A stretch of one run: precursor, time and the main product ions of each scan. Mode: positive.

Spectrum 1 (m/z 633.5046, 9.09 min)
Top (above 50% of base peak) | 633.507
High (20-50%) | 631.491
Mid (5-20%) | 313.275	321.237	377.270
Low (below 5%) | 135.076	277.213	293.209	314.276	351.251

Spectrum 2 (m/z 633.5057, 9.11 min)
Top (above 50% of base peak) | 633.507
Mid (5-20%) | 351.249	631.493
Low (below 5%) | 313.275	321.239	323.214	337.234	339.290	352.253	377.268

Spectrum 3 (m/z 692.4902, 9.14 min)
Top (above 50% of base peak) | 464.282	689.531	690.533
High (20-50%) | 201.162	215.177
Mid (5-20%) | 126.021	208.063	339.271	351.253	465.286

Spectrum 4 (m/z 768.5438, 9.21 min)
Top (above 50% of base peak) | 462.268
High (20-50%) | 337.253	399.325	463.270
Mid (5-20%) | 199.149	209.133	227.142	319.242	338.256	464.270

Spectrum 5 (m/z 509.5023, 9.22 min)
Top (above 50% of base peak) | 254.248	282.279
High (20-50%) | 226.215	310.313
Mid (5-20%) | 253.263	255.253	271.277	281.293	283.280	299.308

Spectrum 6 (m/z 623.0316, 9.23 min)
Top (above 50% of base peak) | 540.006	623.031
High (20-50%) | 393.970	455.986	475.993	477.989	558.017
Mid (5-20%) | 413.977	415.974	541.007

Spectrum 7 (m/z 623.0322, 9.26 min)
Top (above 50% of base peak) | 540.006	623.032
High (20-50%) | 477.989	558.016
Mid (5-20%) | 393.971	413.977	415.973	455.988	475.994	541.010

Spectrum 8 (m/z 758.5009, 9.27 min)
Top (above 50% of base peak) | 148.004	486.263
High (20-50%) | 184.074	487.268
Mid (5-20%) | 488.269	504.276	505.273	633.487	758.504
Low (below 5%) | 150.003

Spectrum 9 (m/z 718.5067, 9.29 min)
Top (above 50% of base peak) | 201.164	339.270	464.283
High (20-50%) | 126.021	175.151	208.064	215.179	340.271	465.288
Mid (5-20%) | 147.118

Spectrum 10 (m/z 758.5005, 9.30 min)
Top (above 50% of base peak) | 148.004	486.266
High (20-50%) | 487.267
Mid (5-20%) | 184.074	361.250	488.264	504.276	633.482	758.498
Low (below 5%) | 465.293

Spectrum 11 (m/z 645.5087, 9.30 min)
Top (above 50% of base peak) | 351.250
High (20-50%) | 352.254	645.503
Mid (5-20%) | 245.230	313.272	391.257
Low (below 5%) | 264.272

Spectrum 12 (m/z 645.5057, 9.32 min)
Top (above 50% of base peak) | 351.250
High (20-50%) | 264.269	352.253	645.507
Mid (5-20%) | 252.267	313.274	349.236	642.528	643.492
Low (below 5%) | 257.245

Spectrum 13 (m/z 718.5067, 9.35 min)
Top (above 50% of base peak) | 464.281
High (20-50%) | 126.023	201.167	208.063	339.265	465.280
Mid (5-20%) | 161.132	215.180	321.256	340.270

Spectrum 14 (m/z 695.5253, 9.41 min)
Top (above 50% of base peak) | 383.330
High (20-50%) | 384.332	692.563
Mid (5-20%) | 264.271	278.173	311.297	369.291	660.536	693.508	693.552

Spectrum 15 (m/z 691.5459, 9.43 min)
Top (above 50% of base peak) | 691.549
High (20-50%) | 379.281	689.552
Mid (5-20%) | 121.101	327.303	351.261	357.278	383.335	435.313	436.328

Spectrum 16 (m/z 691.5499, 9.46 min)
Top (above 50% of base peak) | 691.550
Mid (5-20%) | 109.101	119.086	209.117	321.240	351.245	357.275	379.278	688.564	689.524

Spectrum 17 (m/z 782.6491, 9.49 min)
Top (above 50% of base peak) | 184.072	236.237
High (20-50%) | 237.240
Mid (5-20%) | 254.250	264.267	335.240	353.250	462.278	526.252	602.602

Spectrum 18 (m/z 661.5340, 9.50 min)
Top (above 50% of base peak) | 661.541
High (20-50%) | 377.266	659.518
Mid (5-20%) | 149.130	264.265	349.269	352.254	367.315	658.529	658.566

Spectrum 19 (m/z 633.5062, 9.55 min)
Top (above 50% of base peak) | 377.266
Mid (5-20%) | 378.269	379.275	633.501
Low (below 5%) | 313.273

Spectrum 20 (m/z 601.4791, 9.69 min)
Top (above 50% of base peak) | 601.479
Mid (5-20%) | 349.205
Low (below 5%) | 177.127	215.178	285.247	286.245	313.274	319.264	335.256	342.290

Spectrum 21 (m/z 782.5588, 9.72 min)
Top (above 50% of base peak) | 337.253	462.267
High (20-50%) | 319.242	463.270
Mid (5-20%) | 126.022	208.063	209.131	227.144	338.256	464.271

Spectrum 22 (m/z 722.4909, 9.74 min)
Top (above 50% of base peak) | 495.265	551.328	607.390
High (20-50%) | 496.270	552.331	608.393	663.453
Mid (5-20%) | 439.203	664.456	685.435

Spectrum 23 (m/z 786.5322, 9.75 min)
Top (above 50% of base peak) | 124.087
High (20-50%) | 125.084	495.263	551.328	607.388	663.453
Mid (5-20%) | 462.268	496.265	552.333	608.394

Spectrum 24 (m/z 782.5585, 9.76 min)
Top (above 50% of base peak) | 124.087	337.253	462.266
High (20-50%) | 319.242	463.269	495.263	551.323	607.388	663.450
Mid (5-20%) | 227.142

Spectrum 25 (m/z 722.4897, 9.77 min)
Top (above 50% of base peak) | 495.265	551.328	607.391
High (20-50%) | 496.269	552.332	608.394	663.454
Mid (5-20%) | 439.203	664.457	685.434

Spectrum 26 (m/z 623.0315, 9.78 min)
Top (above 50% of base peak) | 540.006	623.032
High (20-50%) | 393.971	477.989	558.017
Mid (5-20%) | 413.976	415.974	455.989	475.992	541.006

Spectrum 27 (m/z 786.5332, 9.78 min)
Top (above 50% of base peak) | 124.087
High (20-50%) | 125.081	462.266	495.262	551.326	607.389
Mid (5-20%) | 337.251	463.272	496.269	663.450

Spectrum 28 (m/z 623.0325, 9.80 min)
Top (above 50% of base peak) | 540.006	623.032
High (20-50%) | 393.972	477.989	558.017
Mid (5-20%) | 413.979	415.973	455.988	475.993	541.011

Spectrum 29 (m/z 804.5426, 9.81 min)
Top (above 50% of base peak) | 484.253	502.261	679.524
High (20-50%) | 148.004	264.269	485.251	520.267	661.519	680.528	804.550

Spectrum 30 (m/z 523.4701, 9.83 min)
Top (above 50% of base peak) | 523.467
Mid (5-20%) | 219.217

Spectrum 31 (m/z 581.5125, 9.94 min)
Top (above 50% of base peak) | 581.508
Mid (5-20%) | 199.140	282.281	308.303	579.477
Low (below 5%) | 107.082	122.097	339.294	397.128	563.562

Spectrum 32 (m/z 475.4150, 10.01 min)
Top (above 50% of base peak) | 107.049
High (20-50%) | 149.060	163.111
Mid (5-20%) | 108.052	164.115	251.046	363.178	472.363
Low (below 5%) | 220.066	473.352

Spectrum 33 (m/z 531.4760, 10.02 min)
Top (above 50% of base peak) | 107.050	149.061
High (20-50%) | 163.113
Mid (5-20%) | 121.066	147.083	150.068	167.072	203.144	219.176	516.465

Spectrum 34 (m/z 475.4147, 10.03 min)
Top (above 50% of base peak) | 107.050
High (20-50%) | 149.059	163.113
Mid (5-20%) | 108.057	150.062	205.119
Low (below 5%) | 164.117	227.147	307.106

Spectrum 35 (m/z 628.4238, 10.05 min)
Top (above 50% of base peak) | 572.369
High (20-50%) | 573.381	574.376	587.386	588.394
Mid (5-20%) | 311.077	531.320	585.376	586.394	625.530

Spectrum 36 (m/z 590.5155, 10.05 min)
Top (above 50% of base peak) | 107.051	149.059
High (20-50%) | 163.111
Mid (5-20%) | 115.082	150.067	167.070	310.310	327.327	587.452	588.552

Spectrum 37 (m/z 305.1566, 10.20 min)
Top (above 50% of base peak) | 305.155
Mid (5-20%) | 195.893	237.892	282.038

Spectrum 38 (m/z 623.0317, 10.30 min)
Top (above 50% of base peak) | 540.006	623.030
High (20-50%) | 393.970	477.988	558.018
Mid (5-20%) | 413.974	415.973	455.987	475.994	541.006

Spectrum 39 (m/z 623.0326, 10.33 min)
Top (above 50% of base peak) | 540.006	623.031
High (20-50%) | 393.971	455.988	475.993	477.989	558.015
Mid (5-20%) | 413.977	415.972	541.011

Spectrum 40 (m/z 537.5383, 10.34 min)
Top (above 50% of base peak) | 282.279
High (20-50%) | 281.292	283.284
Mid (5-20%) | 284.291	299.310
Low (below 5%) | 300.312

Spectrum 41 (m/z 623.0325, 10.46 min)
Top (above 50% of base peak) | 540.006	623.034
High (20-50%) | 236.238	393.969	455.987	475.993	477.990	558.017
Mid (5-20%) | 413.975	541.011

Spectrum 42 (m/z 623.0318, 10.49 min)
Top (above 50% of base peak) | 236.238	540.007	623.032
High (20-50%) | 393.970	455.988	475.996	477.988	558.017
Mid (5-20%) | 413.978	415.972

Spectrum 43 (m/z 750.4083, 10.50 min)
Top (above 50% of base peak) | 709.379	710.383
High (20-50%) | 711.382
Mid (5-20%) | 712.385

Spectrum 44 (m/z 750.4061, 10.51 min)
Top (above 50% of base peak) | 709.380
High (20-50%) | 710.384	711.383
Mid (5-20%) | 712.383
Low (below 5%) | 693.348

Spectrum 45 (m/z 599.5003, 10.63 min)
Top (above 50% of base peak) | 317.244
Mid (5-20%) | 124.120	237.178	289.223	305.244	306.245	318.244	319.251	330.338	599.498

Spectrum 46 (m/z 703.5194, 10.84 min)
Top (above 50% of base peak) | 335.183	703.523
High (20-50%) | 336.183
Mid (5-20%) | 149.059	247.253	300.051	701.563
Low (below 5%) | 171.012	212.038	343.011

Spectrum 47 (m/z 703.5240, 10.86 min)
Top (above 50% of base peak) | 335.185
High (20-50%) | 703.527
Mid (5-20%) | 336.185

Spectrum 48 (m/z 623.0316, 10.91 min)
Top (above 50% of base peak) | 540.006	623.032
High (20-50%) | 393.971	475.995	477.994	558.020
Mid (5-20%) | 331.949	413.978	455.987	541.008

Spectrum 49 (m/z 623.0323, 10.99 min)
Top (above 50% of base peak) | 540.003	623.035
High (20-50%) | 475.990	477.994	558.016
Mid (5-20%) | 331.955	393.972	413.979	415.975	455.987

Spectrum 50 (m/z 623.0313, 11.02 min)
Top (above 50% of base peak) | 540.005	623.029
High (20-50%) | 393.970	475.997	477.989	558.016
Mid (5-20%) | 331.953	413.977	455.991	541.010

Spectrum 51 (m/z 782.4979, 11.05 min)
Top (above 50% of base peak) | 526.259	782.498
Mid (5-20%) | 184.072	413.263	527.261	528.260
Low (below 5%) | 148.010	185.084	588.479	633.558

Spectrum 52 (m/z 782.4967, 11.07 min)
Top (above 50% of base peak) | 526.258	782.496
High (20-50%) | 527.261
Mid (5-20%) | 528.251
Low (below 5%) | 129.126	170.083	184.073	779.540

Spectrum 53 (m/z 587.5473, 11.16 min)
Top (above 50% of base peak) | 587.547
Mid (5-20%) | 171.120	181.057	222.096	227.061	372.053	507.016	558.010	585.472

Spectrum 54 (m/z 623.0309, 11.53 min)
Top (above 50% of base peak) | 477.988	540.006	623.030
High (20-50%) | 393.970	413.971	455.985	475.993	558.015
Mid (5-20%) | 415.981	541.007

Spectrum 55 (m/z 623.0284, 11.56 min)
Top (above 50% of base peak) | 540.008	623.029
High (20-50%) | 475.992	477.990	558.018
Mid (5-20%) | 331.952	393.974	413.974	455.986	457.984

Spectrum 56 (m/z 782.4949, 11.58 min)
Top (above 50% of base peak) | 526.259	782.496
High (20-50%) | 527.258
Mid (5-20%) | 486.257	528.260	647.566

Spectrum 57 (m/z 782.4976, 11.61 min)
Top (above 50% of base peak) | 526.257	782.499
High (20-50%) | 527.258
Mid (5-20%) | 486.260
Low (below 5%) | 184.074	528.256

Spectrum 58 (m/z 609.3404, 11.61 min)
Top (above 50% of base peak) | 609.343
Mid (5-20%) | 135.971	223.106	351.035	355.146	607.403	607.690

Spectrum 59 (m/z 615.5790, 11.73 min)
Top (above 50% of base peak) | 615.576
Mid (5-20%) | 331.260
Low (below 5%) | 197.078	299.110	461.205	547.935

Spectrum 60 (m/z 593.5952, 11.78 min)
Top (above 50% of base peak) | 310.310
Mid (5-20%) | 309.328	311.314	327.335
Low (below 5%) | 382.016	415.298

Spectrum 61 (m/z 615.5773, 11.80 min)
Top (above 50% of base peak) | 615.575
Low (below 5%) | 291.151	613.262	613.583

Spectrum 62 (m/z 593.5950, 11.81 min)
Top (above 50% of base peak) | 310.311
High (20-50%) | 309.331	327.339
Mid (5-20%) | 107.966	282.276	311.317	591.374

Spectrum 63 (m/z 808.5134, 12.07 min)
Top (above 50% of base peak) | 526.258	808.512
Mid (5-20%) | 527.261
Low (below 5%) | 291.160	401.012	528.262

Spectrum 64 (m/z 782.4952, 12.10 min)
Top (above 50% of base peak) | 526.258	782.498
High (20-50%) | 486.266	527.258
Mid (5-20%) | 148.003
Low (below 5%) | 528.250

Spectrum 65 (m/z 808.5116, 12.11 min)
Top (above 50% of base peak) | 526.256	808.513
Mid (5-20%) | 527.264	528.258

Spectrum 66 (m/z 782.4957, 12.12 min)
Top (above 50% of base peak) | 526.256	782.496
High (20-50%) | 486.264	527.260
Mid (5-20%) | 148.004	464.283	528.258

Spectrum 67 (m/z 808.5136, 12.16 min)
Top (above 50% of base peak) | 526.257	808.512
High (20-50%) | 527.260
Mid (5-20%) | 184.074	528.263

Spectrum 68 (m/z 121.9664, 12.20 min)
Top (above 50% of base peak) | 106.065	107.062	121.968
High (20-50%) | 103.054	105.072

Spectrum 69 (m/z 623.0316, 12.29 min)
Top (above 50% of base peak) | 540.006	623.031
High (20-50%) | 455.988	477.989	558.015
Mid (5-20%) | 393.970	413.978	415.975	475.996	541.004

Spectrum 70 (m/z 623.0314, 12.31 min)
Top (above 50% of base peak) | 540.006	623.032
High (20-50%) | 393.971	455.986	475.993	477.991	558.016
Mid (5-20%) | 413.978	415.971	541.008

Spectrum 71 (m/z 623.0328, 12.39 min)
Top (above 50% of base peak) | 540.006	623.033
High (20-50%) | 455.987	475.993	477.989	558.017
Mid (5-20%) | 331.953	393.970	413.977	415.972

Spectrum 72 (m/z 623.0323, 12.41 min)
Top (above 50% of base peak) | 540.006	623.031
High (20-50%) | 393.971	475.994	477.990	558.015
Mid (5-20%) | 413.975	415.973	455.987	541.008

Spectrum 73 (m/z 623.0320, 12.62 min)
Top (above 50% of base peak) | 540.006	623.032
High (20-50%) | 393.970	475.993	477.990	558.017
Mid (5-20%) | 413.977	415.972	455.987	541.007

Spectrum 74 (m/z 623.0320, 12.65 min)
Top (above 50% of base peak) | 540.007	623.032
High (20-50%) | 393.970	475.995	477.990	558.017
Mid (5-20%) | 413.977	415.973	455.987	541.009

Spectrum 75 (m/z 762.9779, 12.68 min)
Top (above 50% of base peak) | 602.021	677.965	695.975	739.960
High (20-50%) | 540.000	696.975	721.951
Mid (5-20%) | 520.001	622.036	693.965

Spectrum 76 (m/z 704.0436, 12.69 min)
Top (above 50% of base peak) | 644.009
High (20-50%) | 602.023
Mid (5-20%) | 230.892	250.937	266.903	290.973	338.838	489.727	622.029	645.017

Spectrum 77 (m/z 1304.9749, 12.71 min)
Top (above 50% of base peak) | 701.962
High (20-50%) | 622.032	702.962	703.963	1304.955
Mid (5-20%) | 296.909	623.029	683.962	685.955	711.959

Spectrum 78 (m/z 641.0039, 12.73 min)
Top (above 50% of base peak) | 602.023
Mid (5-20%) | 226.885	448.685	504.802	521.997	540.000	580.367	582.014	603.014	622.025

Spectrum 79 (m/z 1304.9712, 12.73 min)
Top (above 50% of base peak) | 701.962	703.958
High (20-50%) | 622.029	1304.962
Mid (5-20%) | 683.947	684.964	685.946	702.957	705.957	711.953

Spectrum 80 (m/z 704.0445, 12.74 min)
Top (above 50% of base peak) | 644.009
Mid (5-20%) | 602.024	622.024	645.007
Low (below 5%) | 482.400	518.680	600.673

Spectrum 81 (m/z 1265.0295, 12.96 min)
Top (above 50% of base peak) | 644.012
Mid (5-20%) | 622.030	645.010

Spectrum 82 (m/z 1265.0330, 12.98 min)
Top (above 50% of base peak) | 644.012
High (20-50%) | 622.029
Mid (5-20%) | 645.012

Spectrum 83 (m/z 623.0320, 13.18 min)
Top (above 50% of base peak) | 540.006	623.032
High (20-50%) | 393.971	475.993	477.989	558.017
Mid (5-20%) | 413.977	415.973	455.987	541.008

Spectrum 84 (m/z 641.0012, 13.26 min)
Top (above 50% of base peak) | 602.019
Mid (5-20%) | 431.001	565.041	603.029

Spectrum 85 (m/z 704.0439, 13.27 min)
Top (above 50% of base peak) | 644.011
Mid (5-20%) | 138.992	518.837	539.999	602.020	612.717	645.019

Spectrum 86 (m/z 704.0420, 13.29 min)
Top (above 50% of base peak) | 644.010
Mid (5-20%) | 386.041	602.010	622.046	645.010	679.988	685.966

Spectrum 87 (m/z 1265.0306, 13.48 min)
Top (above 50% of base peak) | 644.008
Mid (5-20%) | 622.024	645.019
Low (below 5%) | 646.019

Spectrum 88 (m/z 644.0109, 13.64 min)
Top (above 50% of base peak) | 644.007
High (20-50%) | 602.023
Mid (5-20%) | 317.770	336.954	476.938	517.988	582.007	583.034	603.019	619.965

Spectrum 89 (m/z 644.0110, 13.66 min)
Top (above 50% of base peak) | 644.014
High (20-50%) | 602.025
Mid (5-20%) | 338.848	542.037	562.020	639.977
Low (below 5%) | 506.711	532.020	617.951

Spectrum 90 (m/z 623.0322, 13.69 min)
Top (above 50% of base peak) | 540.006	623.032
High (20-50%) | 393.971	475.993	477.989	558.016
Mid (5-20%) | 331.955	413.977	415.973	455.987

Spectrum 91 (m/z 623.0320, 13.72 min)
Top (above 50% of base peak) | 540.006	623.032
High (20-50%) | 393.970	475.994	477.990	558.017
Mid (5-20%) | 413.977	415.973	455.988	541.008

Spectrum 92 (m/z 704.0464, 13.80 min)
Top (above 50% of base peak) | 644.008
High (20-50%) | 602.024
Mid (5-20%) | 539.999	622.031	645.016
Low (below 5%) | 371.953	436.020	497.992	518.018

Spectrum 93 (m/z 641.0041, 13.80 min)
Top (above 50% of base peak) | 602.018
High (20-50%) | 640.995
Mid (5-20%) | 420.879	582.021	603.012

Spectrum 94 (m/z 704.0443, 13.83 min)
Top (above 50% of base peak) | 644.008
High (20-50%) | 602.028	645.010
Mid (5-20%) | 622.032
Low (below 5%) | 518.003	538.004	573.153

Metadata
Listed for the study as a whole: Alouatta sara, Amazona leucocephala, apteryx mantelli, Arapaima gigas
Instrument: maXis
This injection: extract: methanol, 6x diluted; method: Kinetex Polar C18, qTOF maXis, positive mode
Project: FB-IIN-GNPS Bile acids animal extracts 88 pos
Keywords: bile acids, animal extract
